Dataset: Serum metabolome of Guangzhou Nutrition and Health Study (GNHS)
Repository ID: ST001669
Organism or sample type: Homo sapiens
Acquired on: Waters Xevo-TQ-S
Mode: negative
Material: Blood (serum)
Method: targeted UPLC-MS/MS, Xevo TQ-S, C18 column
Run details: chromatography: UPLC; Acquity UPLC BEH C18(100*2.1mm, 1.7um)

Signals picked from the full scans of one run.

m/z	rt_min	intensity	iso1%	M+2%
417.000	5.74	2.2e4	-	-
429.000	5.83	2.5e2	-	-
417.000	5.95	4.1e4	-	-
387.000	5.98	3.3e6	-	-
